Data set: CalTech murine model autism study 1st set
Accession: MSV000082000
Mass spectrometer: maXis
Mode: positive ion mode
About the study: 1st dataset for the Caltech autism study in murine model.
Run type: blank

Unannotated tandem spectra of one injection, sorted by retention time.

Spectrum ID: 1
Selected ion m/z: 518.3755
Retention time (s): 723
           m/z norm. int. [%]
=============================
       190.904              5
       249.067             17
       305.131             18
       361.191             37
       362.190              9
       417.253             41
       419.259              6
       446.314              4
       473.237              6
       473.318            100
       474.325             23
       515.365              8
       516.344              5
       518.379             40

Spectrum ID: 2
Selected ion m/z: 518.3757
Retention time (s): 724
           m/z norm. int. [%]
=============================
       249.069             12
       305.131             50
       306.130             12
       361.193             78
       362.199             13
       417.255             66
       418.229             12
       418.250             10
       419.276              9
       473.263             11
       473.319            100
       474.319             25
       515.348             12
       518.370             66

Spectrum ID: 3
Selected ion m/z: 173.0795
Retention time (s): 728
           m/z norm. int. [%]
=============================
       130.060              9
       133.924              7
       173.080            100

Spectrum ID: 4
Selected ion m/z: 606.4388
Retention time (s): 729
           m/z norm. int. [%]
=============================
       258.143             14
       268.300             14
       276.164             32
       278.174             16
       310.292             12
       322.162             14
       336.186             23
       434.285             53
       434.956             12
       435.268             14
       453.853             13
       477.327             13
       494.301             23
       606.433            100

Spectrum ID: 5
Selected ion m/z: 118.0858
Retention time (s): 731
           m/z norm. int. [%]
=============================
        88.053              3
       118.087            100

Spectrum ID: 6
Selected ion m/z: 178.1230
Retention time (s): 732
           m/z norm. int. [%]
=============================
        91.056              8
       118.966              5
       135.034              6
       135.926             23
       137.919              8
       153.918              8
       153.939              7
       161.066              8
       161.942              7
       178.125            100

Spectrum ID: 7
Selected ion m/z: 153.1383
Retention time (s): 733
           m/z norm. int. [%]
=============================
       125.112             10
       133.931              8
       135.072             12
       153.140            100

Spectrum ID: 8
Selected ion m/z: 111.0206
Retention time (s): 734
           m/z norm. int. [%]
=============================
        78.998             12
        88.004             63
        91.977             10
        96.954              8
        97.010            100
        97.095              6
       100.014             21
       101.084              6
       106.015              9
       107.016              7
       109.019              8

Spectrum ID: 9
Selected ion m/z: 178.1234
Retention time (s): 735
           m/z norm. int. [%]
=============================
       114.955              4
       119.051              8
       122.072              6
       135.925             19
       160.963              6
       178.127            100

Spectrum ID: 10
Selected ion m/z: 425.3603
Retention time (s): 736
           m/z norm. int. [%]
=============================
        80.947              3
        90.978              3
       162.903              3
       183.206              3
       214.944              3
       252.975              3
       283.294              3
       284.807              5
       340.918              3
       383.806              4
       384.465              3
       402.796              4
       415.253              3
       425.358            100

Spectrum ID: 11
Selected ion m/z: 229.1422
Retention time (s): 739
           m/z norm. int. [%]
=============================
       112.053             14
       115.964              9
       131.960             10
       142.104             12
       145.962             15
       184.884             35
       186.984             14
       188.865              8
       229.144            100

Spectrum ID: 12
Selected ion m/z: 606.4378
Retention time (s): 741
           m/z norm. int. [%]
=============================
       189.120             14
       193.108              9
       270.979             10
       284.862             10
       291.149             10
       322.050             10
       322.165             40
       341.371             10
       416.053             10
       432.843              9
       585.654             11
       603.406             24
       603.533             10
       606.440            100

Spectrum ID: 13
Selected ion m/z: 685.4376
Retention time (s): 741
           m/z norm. int. [%]
=============================
       101.070             10
       134.089              9
       159.895              9
       173.079              9
       184.069             15
       284.859              9
       471.710             10
       493.416             12
       621.703              9
       628.423             11
       665.036             11
       665.456              9
       683.539             13
       685.436            100

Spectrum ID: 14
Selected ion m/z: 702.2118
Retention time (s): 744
           m/z norm. int. [%]
=============================
       223.063             65
       225.045             27
       285.009             23
       297.078             25
       298.078             22
       299.061             37
       355.068             68
       359.025             27
       371.101            100
       372.103             61
       429.083             37
       430.088             25
       445.117             66
       702.210             28

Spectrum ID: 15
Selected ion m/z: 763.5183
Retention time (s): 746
           m/z norm. int. [%]
=============================
       101.071            100
       102.074              9
       184.076             51
       185.076             10
       265.266              9
       339.163              7
       339.285              8
       377.162              6
       577.529              8
       709.174              7
       709.239              8
       760.578              7
       761.586             11
       761.633              6

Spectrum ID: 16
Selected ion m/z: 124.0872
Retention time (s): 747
           m/z norm. int. [%]
=============================
       113.050              3
       124.087            100

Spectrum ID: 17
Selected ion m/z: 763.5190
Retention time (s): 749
           m/z norm. int. [%]
=============================
       101.047              3
       101.071            100
       102.076              7
       102.130              3
       184.074             18
       185.079              3
       215.117              3
       362.797              3
       475.193              3
       577.518              5
       759.561              5
       761.485              4
       761.579              5
       763.510             10

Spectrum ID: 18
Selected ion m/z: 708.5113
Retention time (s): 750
           m/z norm. int. [%]
=============================
       327.073             14
       383.142             23
       439.202             37
       440.212             15
       495.264             60
       496.266             22
       551.326             66
       552.330             13
       607.386             58
       608.394             32
       663.451             64
       664.454             42
       706.776             15
       708.510            100

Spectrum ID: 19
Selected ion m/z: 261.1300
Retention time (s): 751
           m/z norm. int. [%]
=============================
       132.989              6
       133.990              5
       202.093              5
       203.071              6
       203.123              5
       215.063              7
       219.878              4
       237.873              4
       258.959              3
       261.131            100

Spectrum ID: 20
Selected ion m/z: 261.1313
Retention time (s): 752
           m/z norm. int. [%]
=============================
        80.948              8
       117.960              8
       142.899              9
       143.085              5
       216.085              8
       218.141              9
       218.876              8
       220.108             11
       220.870              6
       228.905              8
       238.864             11
       243.076             11
       243.891              8
       261.128            100

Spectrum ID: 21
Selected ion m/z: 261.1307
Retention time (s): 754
           m/z norm. int. [%]
=============================
        80.948              5
       117.067              6
       141.091              6
       160.104              6
       188.122              5
       215.888              3
       233.896             12
       234.186              4
       236.883              5
       243.879              7
       245.881              6
       251.891              3
       257.102              5
       261.129            100

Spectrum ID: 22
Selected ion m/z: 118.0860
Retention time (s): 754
           m/z norm. int. [%]
=============================
       116.939              5
       116.971              5
       117.944              7
       117.959             12
       117.980             12
       118.087            100

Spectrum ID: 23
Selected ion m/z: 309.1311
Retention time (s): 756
           m/z norm. int. [%]
=============================
       126.971              5
       138.913              4
       140.903             16
       150.069              5
       168.865              7
       191.029              4
       210.878              5
       242.847              4
       253.836              6
       277.887              7
       285.001              8
       307.163              5
       307.187              5
       309.133            100

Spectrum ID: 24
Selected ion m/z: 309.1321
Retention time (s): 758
           m/z norm. int. [%]
=============================
        80.949             10
       111.117             10
       113.104             11
       135.114             14
       136.933             10
       140.904             20
       184.888              9
       235.116              9
       242.924             10
       252.125              8
       270.285             15
       273.108             10
       307.159             10
       309.135            100

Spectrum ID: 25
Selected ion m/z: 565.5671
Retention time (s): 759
           m/z norm. int. [%]
=============================
       281.297             18
       282.279             84
       283.286             16
       284.810              6
       299.306             10
       300.308              9
       309.326             12
       310.313             86
       311.311             15
       327.338             18
       328.345              7
       424.745              6
       562.526             11
       565.570            100

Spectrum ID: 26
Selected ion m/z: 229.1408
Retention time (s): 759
           m/z norm. int. [%]
=============================
       115.967             19
       141.981              7
       158.966              9
       168.035             11
       182.899             11
       211.097              5
       213.113              9
       229.141            100

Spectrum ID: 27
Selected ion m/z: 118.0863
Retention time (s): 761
           m/z norm. int. [%]
=============================
       116.971             26
       117.110              8
       117.958             19
       118.086            100
       118.122              7

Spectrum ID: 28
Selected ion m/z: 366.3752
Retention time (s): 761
           m/z norm. int. [%]
=============================
        80.944             12
        83.084             13
        97.105             12
       174.033             14
       179.104             13
       244.844             14
       256.212             18
       256.272             15
       262.012             15
       278.862             14
       281.051             14
       322.932             14
       324.336             18
       366.371            100

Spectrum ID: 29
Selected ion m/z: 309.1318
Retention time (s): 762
           m/z norm. int. [%]
=============================
        80.948             24
        82.942             19
       109.099              5
       125.132             10
       135.002             10
       179.038             12
       184.884              8
       186.226              7
       232.179              8
       234.201             12
       307.098              5
       307.169              8
       309.129            100

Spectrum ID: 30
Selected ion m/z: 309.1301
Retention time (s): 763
           m/z norm. int. [%]
=============================
        80.948              7
       122.098             11
       162.907              6
       184.087              8
       184.890              5
       186.126              9
       203.879              6
       242.844              7
       244.842              8
       266.216              7
       274.085              6
       280.050              7
       281.919              9
       309.130            100
